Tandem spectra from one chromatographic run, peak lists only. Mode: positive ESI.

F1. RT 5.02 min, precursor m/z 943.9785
strong (>30%): 943.990
medium (5-30%): 159.112 220.152 235.171 239.103 333.172 359.149 368.267 372.149 377.257 386.973 417.169 436.996 448.275 467.204 479.143 494.322 501.289 512.192 523.708 533.336 539.314 543.307 550.157 555.326 589.330 589.978 602.910 628.281 656.311 679.195 714.573 756.656 768.231 791.062 897.737

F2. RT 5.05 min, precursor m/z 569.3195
strong (>30%): 140.070 141.094 153.098 169.096 190.132 211.093 221.132 223.055 227.130 227.163 245.140 252.876 268.081 275.167 279.222 313.113 317.034 350.204 359.243 361.167 369.167 381.212 385.217 390.248 395.209 409.222 410.223 417.279 453.235 473.528 477.293 518.989 537.277 566.946 567.305 567.348

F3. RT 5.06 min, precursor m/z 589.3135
strong (>30%): 171.099 213.112 227.128 401.219 402.222 415.231 553.307 571.313
medium (5-30%): 103.057 139.079 175.095 189.110 214.119 233.115 241.075 241.148 275.137 277.007 324.144 383.207 384.211 397.223 398.228 400.245 417.224 429.255 466.263 511.440 527.613 534.262 536.672 552.735 554.299 555.305 572.318 587.360

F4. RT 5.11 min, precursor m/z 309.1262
strong (>30%): 263.078 309.129
medium (5-30%): 97.099 105.021 116.114 125.095 139.072 151.075 171.096 177.127 193.198 200.067 209.111 210.056 218.075 222.152 244.121 245.068 246.142 247.202 249.141 252.089 255.171 260.210 263.044 264.137 281.099 283.115 291.201 292.201 293.199 298.144 299.053 301.091 301.140 307.154

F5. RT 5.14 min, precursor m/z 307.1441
strong (>30%): 83.090 91.055 97.117 119.088 125.098 153.011 189.112 193.128 195.030 201.034 209.047 220.091 227.136 228.065 236.092 245.070 247.064 249.059 252.145 263.043 263.079 264.078 281.089 289.152 291.194 298.147 307.147
medium (5-30%): 115.994 143.053 143.107 191.108 203.144 225.079 235.093 245.029 265.076

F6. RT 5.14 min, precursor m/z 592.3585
strong (>30%): 98.104 171.103 189.112 227.130 229.134 236.104 245.137 263.087 293.211 302.132 349.195 365.139 387.185 387.241 415.229 443.164 448.908 465.704 539.329 557.332 575.332
medium (5-30%): 109.099 153.093 186.054 201.091 273.155 275.216 285.170 369.238 386.676 388.242 389.154 425.187 433.192 517.226 560.284

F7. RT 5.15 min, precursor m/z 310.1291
strong (>30%): 117.091 125.095 137.055 151.116 169.083 170.061 181.081 189.098 205.067 220.108 227.058 229.058 241.081 245.189 247.064 249.062 265.180 268.136 273.096 273.185 276.165 288.150 291.189 292.105 292.204 292.940 302.686 308.143 308.234
medium (5-30%): 274.081 295.177

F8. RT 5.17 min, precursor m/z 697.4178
strong (>30%): 109.062 167.059 184.036 192.081 245.142 276.052 281.222 293.148 305.147 333.202 383.206 415.223 496.293 509.324 512.765 513.283 642.805 650.031 680.337 695.322 695.385
medium (5-30%): 115.061 221.155 227.139 264.094 281.175 332.152 385.193 437.213 445.148 507.255 511.332 541.323 554.308 694.372 695.773

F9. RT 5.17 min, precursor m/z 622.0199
strong (>30%): 622.029
medium (5-30%): 123.103 169.127 171.104 179.112 191.962 223.126 245.142 245.938 349.973 359.233 364.193 365.140 380.152 441.182 454.227 456.680 460.817 473.549 477.014 509.235 523.394 525.131 525.255 539.323 564.307 576.545 583.283 599.078 599.731 601.364 602.338 603.394 604.393 619.399 620.399

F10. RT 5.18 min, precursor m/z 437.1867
strong (>30%): 437.192
medium (5-30%): 81.029 157.064 169.041 183.062 189.131 205.078 219.134 227.061 233.054 239.131 245.074 257.070 269.170 271.085 275.120 276.092 287.768 289.162 321.163 322.092 327.173 332.162 335.222 349.198 351.106 403.474 404.198 407.146 412.844 414.720 417.209 419.270 425.187 434.261 435.265

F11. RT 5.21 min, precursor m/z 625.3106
strong (>30%): 625.320
medium (5-30%): 211.093 227.126 251.017 301.097 398.222 415.230 437.212 438.219 439.218 622.028 623.352
weak (<5%): 125.100 147.077 153.093 155.113 189.113 193.153 209.165 214.133 225.138 228.097 228.127 253.078 259.108 291.170 324.137 431.179 435.041 455.224 466.855 548.262 608.787 622.345 623.060 623.296

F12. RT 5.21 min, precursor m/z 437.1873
strong (>30%): 437.192
medium (5-30%): 111.086 121.098 142.058 151.111 155.096 178.135 203.058 234.113 248.151 249.106 261.103 262.172 264.117 269.010 273.191 276.065 287.015 288.156 303.112 311.227 333.365 337.161 340.383 343.044 344.148 362.238 373.079 393.243 411.166 414.127 415.267 419.103 421.900 435.235 435.271

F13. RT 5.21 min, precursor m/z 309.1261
strong (>30%): 309.130
medium (5-30%): 102.065 109.105 119.081 129.104 161.991 177.094 177.126 191.176 193.121 200.856 205.104 211.177 215.064 219.128 229.067 234.939 237.154 263.085 271.151 274.047 275.200 281.873 285.980 289.083 291.190 291.897 292.197 307.194

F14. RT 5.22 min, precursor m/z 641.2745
strong (>30%): 227.058 227.127 228.129 245.068 263.078 285.097 301.092 337.069 337.103 415.170 453.180 471.188 625.321 639.335
medium (5-30%): 135.045 189.109 198.049 213.115 223.129 227.091 241.068 255.183 261.058 263.043 277.142 283.078 315.153 383.192 397.281 427.230 454.178 471.116 476.809 531.154 569.423 618.342

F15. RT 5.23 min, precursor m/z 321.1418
strong (>30%): 99.111 125.096 143.107 176.081 189.110 209.050 227.058 245.069 245.099 245.167 263.078 271.131 272.093 281.083 299.903 301.091 321.144
medium (5-30%): 97.106 171.075 171.107 217.075 228.059 236.092 241.078 246.074 247.061 251.055 264.073 275.189 277.079 284.087 304.181 304.254 307.130 312.144 319.189

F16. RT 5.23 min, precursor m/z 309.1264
strong (>30%): 97.091 97.105 105.070 117.084 141.049 173.118 179.069 179.105 185.031 191.108 203.888 204.058 207.108 225.112 241.062 265.183 275.196 276.870 281.151 285.923 291.163 291.199 292.204 293.212 306.025 307.140 307.193
medium (5-30%): 260.103

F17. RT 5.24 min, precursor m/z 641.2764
strong (>30%): 227.124 245.067 259.166 283.082 453.175 471.190 574.280 639.364 641.281
medium (5-30%): 87.051 149.101 171.100 213.092 213.112 221.087 223.025 227.054 246.061 250.141 267.086 319.107 319.168 344.174 346.183 359.190 376.116 397.136 413.208 471.138 472.194 495.443 507.224 508.054 586.862 601.546 637.325

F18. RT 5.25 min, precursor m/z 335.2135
strong (>30%): 130.983 139.072 157.101 179.106 207.056 207.122 215.061 215.091 229.154 235.098 248.085 274.130 283.045 299.142 299.204 304.984 305.945 311.079 314.160 320.208 330.915 333.206
medium (5-30%): 246.735

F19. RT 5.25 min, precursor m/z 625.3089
strong (>30%): 83.046 95.053 109.102 161.095 173.097 189.114 209.047 221.149 229.897 245.133 251.125 253.180 285.112 292.194 337.157 399.432 408.325 421.299 422.653 437.214 451.223 454.223 456.207 470.983 482.580 527.832 540.244 558.012 559.341 582.259 603.321 606.313 622.026 622.996 623.033 623.752

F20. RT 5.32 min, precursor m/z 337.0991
strong (>30%): 335.219 337.104
medium (5-30%): 99.047 101.059 111.113 136.084 148.076 162.092 187.049 213.089 220.138 222.071 245.064 254.125 265.183 267.171 271.082 274.219 275.163 277.175 279.235 282.241 289.091 311.206 315.128 319.100 329.873 335.186

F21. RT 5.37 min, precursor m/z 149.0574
strong (>30%): 149.059
medium (5-30%): 105.033
weak (<5%): 105.066 105.917 106.034 113.965 120.024

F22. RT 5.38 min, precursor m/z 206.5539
strong (>30%): 105.034 160.986 195.047 197.010
medium (5-30%): 106.034 110.967 155.044 168.995 178.973 179.000 184.006 186.008 186.049 187.058 198.016 199.029 204.057

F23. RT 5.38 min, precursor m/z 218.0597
strong (>30%): 105.032 195.049 197.010 215.023
medium (5-30%): 105.001 105.060 105.142 106.038 160.992 179.000 194.940 195.212 199.007 201.156 204.051 205.058 216.003 216.031
weak (<5%): 109.914 195.115

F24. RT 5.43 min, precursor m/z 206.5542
strong (>30%): 105.033
medium (5-30%): 104.909 108.920 137.013 160.990 163.093 165.987 177.039 178.999 179.146 186.008 195.040 197.010 201.981
weak (<5%): 106.965 200.981

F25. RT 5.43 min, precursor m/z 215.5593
strong (>30%): 105.033 178.999 197.011
medium (5-30%): 77.039 106.034 142.852 160.990 161.981 179.024 195.049 205.058 206.086 207.056

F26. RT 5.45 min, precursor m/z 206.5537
strong (>30%): 105.034 197.013
medium (5-30%): 106.034 134.941 160.993 177.028 178.968 179.001 180.003 184.003 186.051 195.033 195.059 196.051 196.869 198.843 204.058 204.961
weak (<5%): 167.206

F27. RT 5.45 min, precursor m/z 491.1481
strong (>30%): 334.097
medium (5-30%): 89.021 105.033 107.084 123.041 147.118 149.061 161.000 179.005 197.134 209.053 212.125 215.023 218.157 240.130 244.077 253.031 273.152 318.013 324.129 325.144 335.102 336.085 337.106 365.167 373.083 373.202 412.136 439.297 464.256 470.322 475.067 475.097 476.111 489.285 489.336

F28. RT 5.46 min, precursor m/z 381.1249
strong (>30%): 381.130
medium (5-30%): 107.082 115.039 123.041 149.055 150.136 189.131 191.141 207.028 211.114 225.073 229.076 249.037 252.107 255.114 265.138 275.163 277.139 280.134 293.110 302.104 317.119 323.262 344.171 344.259 345.278 357.133 357.201 361.239 362.197 365.129 365.221 373.241 377.307 379.184 379.254

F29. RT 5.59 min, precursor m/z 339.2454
strong (>30%): 113.064 193.159 215.085 237.121 245.071 278.012 280.194 289.992 299.080 304.234 319.136 325.195 328.912 337.103 337.231
medium (5-30%): 219.049 253.066 299.287 313.159 337.403

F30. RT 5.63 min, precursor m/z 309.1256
strong (>30%): 81.995 85.108 97.103 98.982 121.100 124.121 143.029 165.083 166.093 171.014 181.044 189.114 195.140 211.172 214.061 231.064 264.182 275.196 286.031 290.209 293.211 293.335 307.200
medium (5-30%): 131.085 135.078 192.139 199.066 201.860 244.133 265.170 281.168 293.127 307.256

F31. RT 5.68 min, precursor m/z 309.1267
strong (>30%): 293.208 297.172 307.144
medium (5-30%): 99.083 140.147 149.101 151.099 165.162 180.134 181.124 189.109 193.137 195.096 204.147 243.869 254.122 255.038 256.136 290.203 290.284 291.266 293.107 307.183 307.218

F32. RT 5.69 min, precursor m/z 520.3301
strong (>30%): 104.106 169.083 184.075 219.076 269.148 321.928 395.981 397.008 490.682 498.501 507.525 507.995
medium (5-30%): 150.097 165.157 191.103 232.082 239.094 243.136 247.954 251.062 312.131 319.154 325.062 329.067 334.213 378.198 386.473 387.064 433.192 442.455 462.302 498.436 500.288 503.348 504.179 507.492

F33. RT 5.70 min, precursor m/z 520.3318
strong (>30%): 104.108 109.101 111.063 167.072 184.073 185.074 193.073 221.161 222.113 241.146 247.164 249.071 253.095 265.131 320.162 325.234 332.817 337.271 363.195 366.318 381.672 436.040 471.096 474.187 481.265 485.222 491.961 502.332 507.495 507.503 507.978 508.503 516.506 517.017 517.332 518.267

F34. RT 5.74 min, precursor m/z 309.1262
strong (>30%): 309.130
medium (5-30%): 121.102 135.117 137.057 151.094 169.124 192.136 193.123 194.912 207.140 247.208 267.100 275.193 288.137 289.897 290.817 291.196 293.211 293.243

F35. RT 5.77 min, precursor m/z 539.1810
strong (>30%): 101.059 127.078 129.068 189.112 231.049 237.106 262.108 263.083 282.288 284.004 284.864 291.197 292.146 297.223 299.056 323.857 383.144 384.974 404.699 431.184 431.523 455.204 464.158 503.187 504.785 505.218 518.998 519.279 521.319 524.384 527.494 532.291 536.321 537.164 537.300 537.329

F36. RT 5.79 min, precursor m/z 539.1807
strong (>30%): 114.093 156.114 163.111 175.144 189.109 269.131 273.847 285.196 287.019 332.134 337.110 352.137 354.169 358.198 359.156 417.136 431.961 438.267 440.429 445.228 446.233 448.203 450.086 451.168 464.883 476.462 477.758 499.161 507.511 519.007 519.375 523.294 526.958 536.336 537.008 537.339

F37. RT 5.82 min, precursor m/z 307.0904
strong (>30%): 291.195 307.094
medium (5-30%): 113.047 153.098 163.009 163.073 163.091 165.093 179.141 213.118 227.058 253.205 259.160 260.154 260.193 273.181 273.227 287.154 290.155 300.169 305.200 305.238

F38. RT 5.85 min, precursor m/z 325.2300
strong (>30%): 325.234
medium (5-30%): 105.036 123.041 165.093 185.031 210.957 239.164 261.225 265.167 267.272 273.250 275.110 278.117 286.118 289.975 307.224 307.269 314.189 323.215

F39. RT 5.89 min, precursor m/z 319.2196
strong (>30%): 319.222
medium (5-30%): 239.195 249.065 256.978 259.105 261.219 264.904 271.220 283.058 300.179 301.208 302.693 303.265 303.296 310.048 317.196

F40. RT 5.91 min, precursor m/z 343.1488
strong (>30%): 105.034 163.075
medium (5-30%): 87.077 90.923 155.106 164.079
weak (<5%): 99.095 106.036 165.072 239.137 245.074 261.286 277.179 281.108 293.172 315.217 323.917 324.197 340.155 341.177 341.273

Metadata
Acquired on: maXis
Study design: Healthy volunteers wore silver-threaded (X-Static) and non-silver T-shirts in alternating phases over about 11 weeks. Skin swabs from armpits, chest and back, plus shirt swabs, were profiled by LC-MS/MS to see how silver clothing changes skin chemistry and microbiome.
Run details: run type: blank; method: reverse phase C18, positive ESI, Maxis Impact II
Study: Lululemon clothes study
Keywords: clothes, beauty
Repository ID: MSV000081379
